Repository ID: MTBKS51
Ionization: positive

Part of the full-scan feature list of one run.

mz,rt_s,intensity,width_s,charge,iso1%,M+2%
481.433,1050,1.2e2,9,-,-,-
742.609,1050,1.0e2,5,-,-,-
697.580,1050,9.2e1,9,-,-,-
747.564,1050,7.6e1,6,-,-,-
367.309,1050,6.2e1,9,-,-,-
611.628,1050,5.8e1,9,-,-,-
733.555,1051,1.3e2,8,-,-,-
429.315,1051,1.3e2,4,-,-,-
709.559,1051,1.1e2,7,-,-,-
688.533,1051,8.8e1,3,-,-,-
761.217,1051,8.2e1,13,-,-,-
731.563,1051,7.7e1,5,-,-,-
692.686,1051,7.4e1,6,-,-,-
446.332,1051,6.8e1,4,-,-,-
749.527,1051,6.1e1,8,-,-,-
774.594,1051,5.1e1,5,-,-,-
629.533,1051,1.3e2,10,-,-,-
689.530,1051,1.3e2,10,-,-,-
650.639,1051,1.2e2,13,-,-,-
516.429,1051,9.6e1,10,-,-,-
539.425,1051,8.5e1,7,-,-,-
790.585,1051,8.3e1,6,-,-,-
715.580,1051,6.2e1,5,-,-,-
708.499,1051,5.1e1,4,-,-,-
774.231,1051,4.8e1,8,-,-,-
646.606,1052,1.4e2,8,-,-,-
512.405,1052,1.4e2,9,-,-,-
619.564,1052,1.3e2,6,-,-,-
726.629,1052,1.0e2,15,-,-,-
659.514,1052,8.8e1,4,-,-,-
500.404,1052,7.5e1,12,-,-,-
486.379,1052,6.9e1,4,-,-,-
721.547,1052,6.8e1,4,-,-,-
768.652,1052,6.6e1,2,-,-,-
756.614,1052,5.7e1,5,-,-,-
481.341,1052,5.2e1,4,-,-,-
707.500,1052,5.0e1,4,-,-,-
541.541,1052,6.1e1,9,-,-,-
597.611,1052,5.4e1,2,-,-,-
625.632,1052,4.9e1,3,-,-,-
921.730,1052,3.7e1,3,-,-,-
574.504,1053,1.5e2,5,-,-,-
495.442,1053,1.3e2,4,-,-,-
452.397,1053,1.3e2,14,-,-,-
102.089,1053,1.0e2,39,-,-,-
668.550,1053,8.0e1,6,-,-,-
435.361,1053,7.9e1,3,-,-,-
458.363,1053,4.9e1,4,-,-,-
444.336,1053,4.9e1,5,-,-,-
336.291,1053,4.8e1,2,-,-,-
195.121,1053,3.7e1,9,-,-,-
438.383,1053,1.2e2,5,-,-,-
610.523,1053,1.1e2,5,-,-,-
474.385,1053,8.4e1,2,-,-,-
716.674,1053,6.0e1,4,-,-,-
791.590,1053,5.1e1,11,-,-,-
418.322,1053,4.8e1,4,-,-,-
417.314,1054,1.4e2,7,-,-,-
582.583,1054,1.3e2,5,-,-,-
662.633,1054,1.2e2,6,-,-,-
711.609,1054,7.8e1,4,-,-,-
772.231,1054,6.5e1,22,-,-,-
385.347,1054,5.4e1,4,-,-,-
743.625,1054,5.3e1,2,-,-,-
544.455,1054,1.2e2,6,-,-,-
453.399,1054,1.0e2,6,-,-,-
676.664,1054,9.0e1,5,-,-,-
512.511,1054,8.6e1,11,-,-,-
617.568,1054,8.3e1,10,-,-,-
692.586,1054,6.2e1,4,-,-,-
764.541,1054,5.8e1,6,-,-,-
663.653,1054,5.1e1,6,-,-,-
398.343,1054,4.6e1,5,-,-,-
642.549,1055,1.4e2,9,-,-,-
712.610,1055,1.3e2,11,-,-,-
610.509,1055,1.3e2,7,-,-,-
526.519,1055,1.1e2,5,-,-,-
725.611,1055,8.2e1,8,-,-,-
408.340,1055,7.9e1,4,-,-,-
729.575,1055,7.1e1,4,-,-,-
583.579,1055,6.0e1,4,-,-,-
588.533,1055,1.4e2,6,-,-,-
558.470,1055,1.3e2,16,-,-,-
511.383,1055,6.3e1,5,-,-,-
448.376,1055,5.9e1,5,-,-,-
432.336,1055,5.2e1,8,-,-,-
524.846,1055,4.6e1,5,-,-,-
758.579,1055,4.3e1,4,-,-,-
464.404,1056,1.4e2,20,-,-,-
702.538,1056,1.2e2,7,-,-,-
471.363,1056,1.0e2,11,-,-,-
434.362,1056,5.9e1,3,-,-,-
458.354,1056,5.7e1,4,-,-,-
484.486,1056,4.7e1,5,-,-,-
658.509,1056,1.4e2,5,-,-,-
105.954,1056,1.1e2,10,-,-,-
707.512,1056,8.5e1,5,-,-,-
661.490,1056,8.1e1,4,-,-,-
145.986,1056,5.8e1,5,-,-,-
331.204,1056,4.8e1,5,-,-,-
478.424,1057,1.5e2,6,-,-,-
530.433,1057,1.3e2,5,-,-,-
569.454,1057,1.1e2,4,-,-,-
399.311,1057,9.1e1,4,-,-,-
595.589,1057,9.0e1,8,-,-,-
751.523,1057,6.9e1,8,-,-,-
584.491,1057,1.5e2,4,-,-,-
273.163,1057,1.3e2,31,-,-,-
425.363,1057,1.1e2,17,-,-,-
313.229,1057,8.8e1,9,-,-,-
434.369,1057,8.3e1,3,-,-,-
577.392,1057,8.1e1,8,-,-,-
658.618,1057,8.0e1,11,-,-,-
688.661,1057,7.4e1,3,-,-,-
427.300,1057,5.5e1,17,-,-,-
359.237,1057,5.4e1,8,-,-,-
229.137,1057,4.4e1,4,-,-,-
415.295,1058,1.2e2,5,-,-,-
514.417,1058,1.1e2,14,-,-,-
523.849,1058,8.2e1,22,-,-,-
647.616,1058,8.1e1,4,-,-,-
778.615,1058,5.7e1,4,-,-,-
708.501,1058,5.6e1,5,-,-,-
789.617,1058,5.3e1,7,-,-,-
427.392,1058,4.1e1,4,-,-,-
648.614,1058,1.5e2,3,-,-,-
532.452,1058,1.5e2,4,-,-,-
582.479,1058,1.1e2,9,-,-,-
726.619,1058,9.5e1,9,-,-,-
525.510,1058,8.2e1,2,-,-,-
638.652,1058,7.9e1,10,-,-,-
528.533,1058,5.5e1,4,-,-,-
546.476,1059,1.4e2,6,-,-,-
565.535,1059,1.2e2,7,-,-,-
502.410,1059,1.1e2,19,-,-,-
682.592,1059,9.2e1,8,-,-,-
533.361,1059,8.9e1,47,-,-,-
462.382,1059,8.6e1,11,-,-,-
637.635,1059,7.7e1,3,-,-,-
444.332,1059,6.5e1,4,-,-,-
693.580,1059,6.0e1,6,-,-,-
505.314,1059,5.3e1,7,-,-,-
750.522,1059,4.9e1,10,-,-,-
656.556,1059,1.5e2,4,-,-,-
587.489,1059,1.4e2,3,-,-,-
495.452,1059,1.4e2,6,-,-,-
703.550,1059,1.3e2,14,-,-,-
742.624,1059,8.5e1,3,-,-,-
713.605,1059,8.1e1,4,-,-,-
448.359,1059,6.4e1,4,-,-,-
744.567,1059,6.3e1,6,-,-,-
773.238,1059,5.8e1,3,-,-,-
355.284,1059,4.7e1,3,-,-,-
515.413,1060,1.3e2,9,-,-,-
544.458,1060,1.2e2,6,-,-,-
697.569,1060,9.3e1,6,-,-,-
655.548,1060,9.0e1,4,-,-,-
579.553,1060,8.7e1,5,-,-,-
774.222,1060,6.8e1,5,-,-,-
398.348,1060,5.4e1,6,-,-,-
717.563,1060,9.4e1,7,-,-,-
688.649,1060,8.6e1,4,-,-,-
539.424,1060,8.3e1,6,-,-,-
733.551,1060,7.6e1,4,-,-,-
368.301,1060,6.3e1,11,-,-,-
406.327,1060,5.7e1,5,-,-,-
720.698,1060,5.5e1,5,-,-,-
625.642,1060,5.2e1,5,-,-,-
430.323,1060,5.2e1,3,-,-,-
331.209,1060,4.5e1,4,-,-,-
718.701,1060,4.2e1,4,-,-,-
790.249,1061,1.2e2,3,1,76,75
596.489,1061,1.2e2,4,-,-,-
658.504,1061,1.2e2,3,-,-,-
657.551,1061,1.1e2,4,-,-,-
609.596,1061,1.1e2,8,-,-,-
635.610,1061,1.0e2,8,-,-,-
747.573,1061,9.5e1,9,-,-,-
653.537,1061,9.2e1,5,-,-,-
760.562,1061,5.4e1,6,-,-,-
583.595,1061,4.6e1,5,-,-,-
650.635,1061,1.4e2,7,-,-,-
438.379,1061,1.3e2,13,-,-,-
721.568,1061,8.8e1,12,-,-,-
723.595,1061,7.2e1,5,-,-,-
498.497,1061,6.9e1,7,-,-,-
494.448,1062,1.4e2,7,-,-,-
631.541,1062,1.3e2,6,-,-,-
582.584,1062,1.3e2,8,-,-,-
483.445,1062,1.0e2,9,-,-,-
733.564,1062,7.9e1,4,-,-,-
483.359,1062,7.7e1,5,-,-,-
432.335,1062,7.6e1,7,-,-,-
719.535,1062,7.0e1,7,-,-,-
773.621,1062,5.2e1,4,-,-,-
582.576,1062,1.4e2,11,-,-,-
626.545,1062,1.4e2,14,-,-,-
541.438,1062,1.3e2,11,-,-,-
558.475,1062,1.3e2,9,-,-,-
492.432,1062,1.2e2,8,-,-,-
